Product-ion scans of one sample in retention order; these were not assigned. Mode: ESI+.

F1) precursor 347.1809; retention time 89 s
strong (>30%): 186.1120
medium (5-30%): 293.1509 84.0430 227.9976 169.1022 212.0952 223.9817 133.0580 204.1236 187.1408 84.0777 116.0701 184.0084 259.9728 176.0069 176.0548 181.9916 201.1299 128.1065 97.0266 141.0994 208.9635 165.9965 178.9440 239.0869 285.1082 122.0938 255.0430 86.0986 132.0139 209.9809 138.0021 214.9641 263.0902 108.0783 164.0931

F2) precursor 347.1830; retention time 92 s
strong (>30%): 186.1137 293.1429
medium (5-30%): 204.1240 311.1635 150.0954 96.0816 86.0984 187.1077 227.9966 205.1250 125.0689 96.0444 200.0102 209.9847 336.7127 115.1039 256.9660 205.0973 301.0927 116.0764 199.0871 214.9617 216.0705 84.0420 116.0880 295.1478 178.0743 171.1098 172.0913 196.1151 245.1124 128.1082 183.1087 188.1119 217.0077 319.0630

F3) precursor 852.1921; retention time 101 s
strong (>30%): 229.1542 231.1690 86.0967
medium (5-30%): 622.0359 230.1579 580.9433 115.0311 127.0430 497.0123 668.0699 185.1652 547.0151 505.4585 692.5660 507.2050 528.1714 456.0894 601.1746 87.0985 315.0178 576.0790 140.0689 497.9618
weak (<5%): 467.0158 756.3735 419.2249 537.6068 356.9758 810.3936 233.0877 387.2372 491.2249 549.1964 509.6559 807.2617 575.0825

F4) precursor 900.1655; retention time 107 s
strong (>30%): 279.1342 136.0752
medium (5-30%): 116.0691 280.1363 132.0670 262.1125 120.0796
weak (<5%): 117.0715 604.4902 137.0796 157.0772

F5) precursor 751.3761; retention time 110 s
strong (>30%): 751.3712 301.1894
medium (5-30%): 244.1656 526.3031 469.2778 226.1169 252.0796 283.1403 479.4913 454.0454 302.1285 116.0726 601.7252 358.1810 501.5971 129.0513 226.0753 573.1322 630.6779 632.9747 539.9856 488.5369 381.9229 473.2084 403.0206 476.0173 501.0361 727.2925 129.1046 380.1631 212.1063 431.0602 585.7045 519.4318 553.1441 128.0763

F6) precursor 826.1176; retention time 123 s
strong (>30%): 622.0277 188.0701
medium (5-30%): 205.0980 623.0281 189.0715

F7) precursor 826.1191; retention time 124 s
strong (>30%): 622.0291 188.0709
medium (5-30%): 623.0283 205.0980 189.0773 146.0597
weak (<5%): 206.0954 539.9984

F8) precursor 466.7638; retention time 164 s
strong (>30%): 116.0700 208.1187 207.1133 183.1494
medium (5-30%): 236.1153 110.0728 86.0986 112.0841 229.1516 251.1517 244.0936 220.1434 241.0829 349.1915 455.2290 313.6919 405.2296 448.2172 387.0494 223.1427 374.1750 226.0710 198.1241 330.1458 425.2337 385.2507 397.0400 378.2419 390.7306 465.2199 116.0291 194.1280 427.1546 290.0798 401.3806 136.0821

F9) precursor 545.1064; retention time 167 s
strong (>30%): 303.0865 153.0181 177.0542
medium (5-30%): 171.0276 127.0379 304.0914 151.0740 86.0953 395.1475 120.0827 145.0287 178.0569 143.1151 285.0721 195.0310 179.0330 213.0922 326.1269 154.0220 235.1049 188.0713 84.0450 121.0602
weak (<5%): 137.0627 196.0285 514.6815 231.1522 136.0818 142.0905 327.0859 288.1223 456.3042 261.0429 315.6610 391.1981 162.0525

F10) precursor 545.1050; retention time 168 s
strong (>30%): 153.0173 177.0559 303.0885 171.0296
medium (5-30%): 304.0921 268.1693 159.0889 382.1902 81.0350 340.1758 136.0203 529.2789 301.0717 244.1280 127.0423 217.1328 423.0616 195.0368 289.0058 211.1529 467.1636 86.0960 170.0951 151.0384 231.9716 245.1347 232.1023 521.2003 242.1444 267.1240 301.1131 502.9844 162.0911 213.0402 433.2169 457.1837

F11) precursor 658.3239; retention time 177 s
strong (>30%): 116.0685 227.1041
medium (5-30%): 245.1454 459.2140 444.2203 433.2053 340.1340 167.0849 604.2910 226.1548 129.0994 245.1169 326.1704 585.3433 620.1827 362.1428 442.2368 441.2314 389.2249 102.0535 470.2736 341.1398 403.1660 466.2480 533.3070 136.0750 382.2124 464.2234 430.2192 444.9923 594.3015 365.9361 468.9012 471.1180 495.7487 223.1554

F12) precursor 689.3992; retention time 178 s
strong (>30%): 229.1544 478.2658 280.1640 439.2471
medium (5-30%): 209.0919 308.1624 625.3831 181.0995 624.3663 528.2523 689.3972 169.1310 379.6856 470.7693 479.2624 612.3395 687.3472 243.1344 120.0831 543.1359 421.2386 403.1980 572.8846 230.1116 530.2997 414.0133 227.1027 595.1926 321.1964 184.0184 102.0565 302.1473 377.0995 407.0936 407.6837 430.0498

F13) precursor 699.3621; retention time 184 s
strong (>30%): 699.3584
medium (5-30%): 651.3225 257.1193 118.0713 644.0195 453.1161 521.7781 298.1148 522.2868 565.1570 579.8193 426.1348 431.2711 458.8938 674.8199 622.0229 188.0672 510.1106 459.1816 632.8535 86.0976 101.0719 381.6773 495.6030 672.9889 129.0981 210.0806 666.0674 329.0124
weak (<5%): 116.0663 446.8280 84.0433 169.1331 417.2000 436.1898 568.3241

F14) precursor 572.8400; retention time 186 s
strong (>30%): 229.1541
medium (5-30%): 187.1066 446.2637 472.0497 412.1357 478.2648 171.0819 247.1197 130.0627 178.0517 314.9554 504.2353 534.1208 298.1534 327.0102 385.1766 419.8739 292.1324 377.1283 156.0737 110.0707 134.0577 212.1059 231.1216 486.8472 230.1567 235.1168 276.0775 330.1861 525.1549 136.0234 115.0425 332.0046 349.1971 477.8721 565.3127

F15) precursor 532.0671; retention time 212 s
strong (>30%): 182.0267
medium (5-30%): 350.0907 184.0210 110.0764 286.0729 530.0579 529.8319 452.4155 430.0081 532.0703 436.8517 440.0710 271.0443 302.9970 353.8986 493.2685 250.1285 269.1303 183.0258 384.3108 289.0130 382.9470 210.0569 187.9878 248.2183 320.1253 241.0803 165.0175 182.0695 333.1283 341.9637 143.1190 214.0587 299.1701 339.0865 341.0362

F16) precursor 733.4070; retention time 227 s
strong (>30%): 499.3080
medium (5-30%): 373.2728 517.3140 355.2649 609.2911 283.0376 316.1831 341.0496 400.6698 337.2542 503.0523 455.2692 467.7051 334.8418 669.8347 394.0052 555.5444 383.0091 472.9307 596.7246 731.3877 179.0460 500.3018 512.1207 656.2883 81.0693 141.0977 391.2439 563.9739 260.1782 478.7768 319.2354 532.8203 628.9517 239.1648 461.7998

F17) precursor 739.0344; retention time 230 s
strong (>30%): 407.0033 388.9964 570.0129 425.0114
medium (5-30%): 389.9923 182.0280 345.0025 381.0349 409.0201 426.0158 365.0138 289.0388 571.0145 400.9840 431.5129 711.1329 86.0932 331.0251 320.2489 297.0681 320.2109 499.3030 634.0118 343.0058 416.8374 612.9633 155.1143 351.0088 355.0434 182.0004 391.9972 625.9737 274.1472 331.9937 515.1342 231.1384

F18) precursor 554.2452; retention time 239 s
strong (>30%): 554.2463
medium (5-30%): 536.2283 537.2379 148.0040
weak (<5%): 476.6530 355.2582 407.2460 380.0819 154.0928 350.9537 95.0474 339.1017 415.1031 424.0259 303.0838 470.9196 246.1510 127.0402 458.9687 364.1253 407.0032 173.1261 209.0657 413.2668 473.9374 170.9619 520.2924 373.8835 415.0246 466.5342 506.2737 545.9586 280.1958 432.1903 465.0995 525.0936

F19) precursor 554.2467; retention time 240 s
strong (>30%): 554.2467
medium (5-30%): 536.2305 499.3024 465.2528 142.9516
weak (<5%): 261.1699 113.0725 341.0472 511.0080 263.0769 384.0432 479.7300 195.0872 338.0512 348.0117 366.0859 234.0749 495.1539 501.3253 180.0159 204.0005 282.2039 432.8623 504.7440 171.0923 331.8239 360.7957 362.0795 476.1688 420.1491 181.1228 239.0045 537.1019 110.0690 231.0189 284.0110

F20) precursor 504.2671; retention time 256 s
strong (>30%): 302.9344 469.2568 147.1145 411.0177 353.2487 281.9244 284.9829 319.0886 299.8616 312.2326 460.2084 144.0103 202.1066 442.1747 417.0555 140.1083 483.2286 301.0251 256.9169 486.2363 501.2212 133.9725 388.9137 490.2321 218.9502 258.8933 396.7929 425.1128 478.3042 336.9992 380.1822 179.0425 341.0204 136.0731 368.0903 443.2910

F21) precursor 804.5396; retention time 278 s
strong (>30%): 804.5442
medium (5-30%): 585.8930 267.1505 664.3676 623.7672 601.3226 467.2195 449.0157 656.7435 512.8923 529.3691 788.3112 409.0566 628.1484 404.8000 155.0819 346.0198 574.8867 429.2294 448.8673 604.0170 250.1757 802.4990 184.1169 305.0907 747.3265 167.0853 543.8968 507.1541 600.6964 685.2036 290.9861 561.0062 716.1188 545.1436

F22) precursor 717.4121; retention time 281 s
strong (>30%): 357.2756
medium (5-30%): 201.1623 359.2872 402.0971 588.0380 442.4836 594.0038 583.3682 394.8344 472.8806 200.0022 252.1300 358.2831 187.1504 340.2767 409.1996 470.9644 241.0143 356.1795 535.2449 341.2787 419.8728 163.1491 349.2289 399.0264 212.2546 221.1482 244.8884 445.8929 193.1245 358.1057 581.9395 665.8832 163.0515 607.1330 157.1007

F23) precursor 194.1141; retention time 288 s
strong (>30%): 135.0443 107.0485
medium (5-30%): 194.1162 136.0476 108.0527 154.0733 154.9443 160.9057 123.0912 152.9298 118.9203 98.9784
weak (<5%): 110.9755 90.9045 171.0268 102.9694 140.9961 82.9803 95.0500 112.1087 113.9657 156.9722 186.9349 190.9564 133.0213 132.9211 168.9035 136.9300 170.9068 185.9258

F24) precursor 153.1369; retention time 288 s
strong (>30%): 153.1388
medium (5-30%): 90.9059 125.1116 87.9921 135.0931 118.9160 130.0725 96.0806 97.0826 98.0843 124.0064 112.0632 127.0844

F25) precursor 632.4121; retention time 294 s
strong (>30%): 355.2639
medium (5-30%): 356.2664 465.2517 373.2745 447.2430 483.2661 466.2580 374.2772
weak (<5%): 448.2455 357.2707 337.2531 431.2758

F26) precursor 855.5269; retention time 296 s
strong (>30%): 465.2543 855.5295 447.2409 466.2530
medium (5-30%): 483.2612 448.2442 484.2663 467.2604 453.2673 355.2449 199.1096 422.2912 660.9004 605.2171 448.3015 449.2514 517.6036 204.0731 432.2941 795.3059 684.3369 298.1052 731.3574 193.1576 651.3903 468.9561 549.1296 651.8913 705.3619 409.1716 431.2751 464.2291 410.1878 643.3868 237.1992 606.8569

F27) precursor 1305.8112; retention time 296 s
strong (>30%): 489.2353 897.5204 490.2365 898.5275 491.2347
medium (5-30%): 899.5203 900.5287 861.5498 839.5641 492.2396 862.5480 840.5640 431.2797
weak (<5%): 855.5294 901.5184 863.5533

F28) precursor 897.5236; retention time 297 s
strong (>30%): 489.2352 490.2372
medium (5-30%): 491.2339 431.2774 355.2681 453.2633 861.5421
weak (<5%): 492.2338 432.2780 875.0158 356.2666 80.9478 447.2386 484.2812 598.8264

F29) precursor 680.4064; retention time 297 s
strong (>30%): 355.2633 373.2735 356.2682
medium (5-30%): 632.4133 651.8874 437.2727 465.2593 374.2832 623.4079 419.2612 448.2530 159.1168 357.2702 624.4072 447.2454 428.2843 572.0066
weak (<5%): 633.4135 623.9106 464.2139 249.2712 401.2463 645.1414 437.7712 652.3892 663.8205 153.0516 245.1573 449.2677 545.1864 632.9153 492.1735 657.4481 651.6694 456.2661 587.5707

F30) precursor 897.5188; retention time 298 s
strong (>30%): 489.2344
medium (5-30%): 491.2409 490.2352 432.2841 431.2805 492.2374 855.5239 454.2635 662.3785 355.2676 862.5485 861.5406 465.2471 249.1198 374.2884 453.2505 453.3507 488.2739 643.3975 308.1937 356.2792
weak (<5%): 761.2222 756.9000 823.2068 521.3304 506.3074 357.7374 783.2335 819.9987 137.0800 797.3724 642.9079 645.8846 794.2779 429.2188 454.1407

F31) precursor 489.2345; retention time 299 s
strong (>30%): 465.2542 447.2395 453.2570 431.2757 467.2572
medium (5-30%): 454.2687 433.2317 439.0918 429.2342 448.2567 466.2487 483.2694 447.2767 420.7427 331.8427 382.1762 229.1640 377.1478 438.2328 347.2563 358.1813 375.4247 397.2267 456.2477 156.0647 447.7415 116.0585 450.6837 262.1887 433.2773 465.7829 321.0849 410.1950 253.9237 423.2138 159.1154

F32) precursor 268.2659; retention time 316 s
strong (>30%): 186.2210 184.2082 84.9582
medium (5-30%): 203.7727 139.0319 174.9018 213.0473 181.9314 266.2684 102.1308 171.0794 190.9658 98.9869 268.2629 154.0768 136.0622 155.9632 235.0633 181.0591 169.9294 192.9147 199.8490 232.8628 123.0812 220.9574 187.0062 201.8911 206.9836
weak (<5%): 220.9828

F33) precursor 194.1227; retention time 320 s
strong (>30%): 135.0451 107.0487
medium (5-30%): 138.0317 183.0121 159.9798 84.9617 79.0538 80.8689 109.9259 166.0407 136.0486 151.9163 184.9407 189.0403 172.9483 108.9228

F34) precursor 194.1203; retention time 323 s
strong (>30%): 135.0443 107.0490
medium (5-30%): 136.0479 110.9525 160.9071 109.9706 136.9301 146.0889 80.9893 148.0888 117.0685 141.9604 182.8999 190.9644 100.9377 105.0446 191.9788 178.0791
weak (<5%): 98.0590 107.9326 108.9646 163.0369 166.8682 180.9078 192.1152 125.0271 163.9983

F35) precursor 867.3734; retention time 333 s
strong (>30%): 453.1664
medium (5-30%): 454.1681 455.1729
weak (<5%): 438.2044 546.7806 606.1618

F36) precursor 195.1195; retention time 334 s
strong (>30%): 135.0450
medium (5-30%): 107.0488 91.0526 108.0513 84.9588 95.0507 109.0526 157.9892 192.0360 107.0875 178.9041 170.9548 165.0278 195.1161 142.9989 98.0613 149.0603 156.9628 167.1559 116.9762 121.0220 150.0901 154.9371 111.0435
weak (<5%): 170.9135 167.9159 119.9476 98.9826 118.9458

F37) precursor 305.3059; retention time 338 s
strong (>30%): 91.0530 212.2386
medium (5-30%): 84.9591 213.2381 206.8969 202.1012 224.9368 290.7991 132.9852 245.1463 185.0099 241.0533 224.8717 248.7966 302.9620 144.9301 175.0658 244.9285 160.9376 262.9522 197.8888 266.8298 176.8909 217.8561 208.0159 259.1278 210.9216 279.0470 266.9796 299.0301 130.8893 194.0013

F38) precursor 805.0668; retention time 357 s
strong (>30%): 415.2824
medium (5-30%): 416.2863 433.2928 357.2798 608.4199
weak (<5%): 608.9220 434.2966

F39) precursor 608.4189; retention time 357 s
strong (>30%): 357.2791 358.2830
medium (5-30%): 449.2572 431.2477 467.2687 450.2591 359.2810
weak (<5%): 432.2538 412.2731 339.2676 403.2712 468.2682 403.7715 321.2607 608.4193 394.2639 221.1568 247.1724 195.1386

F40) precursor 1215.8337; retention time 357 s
strong (>30%): 823.5387 824.5430
medium (5-30%): 825.5458 431.2559
weak (<5%): 829.5560 826.5526

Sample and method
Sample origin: Bacteroides dorei
Acquired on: maXis
Run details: material: bacterial culture; strain: Bacteroides dorei CL02T12C06; method: polar C18 reverse phase, positive ESI, maXis Q-ToF; time: 72 h anaerobic incubation; extract: methanol; medium: fecal culture medium with bile salts
Study: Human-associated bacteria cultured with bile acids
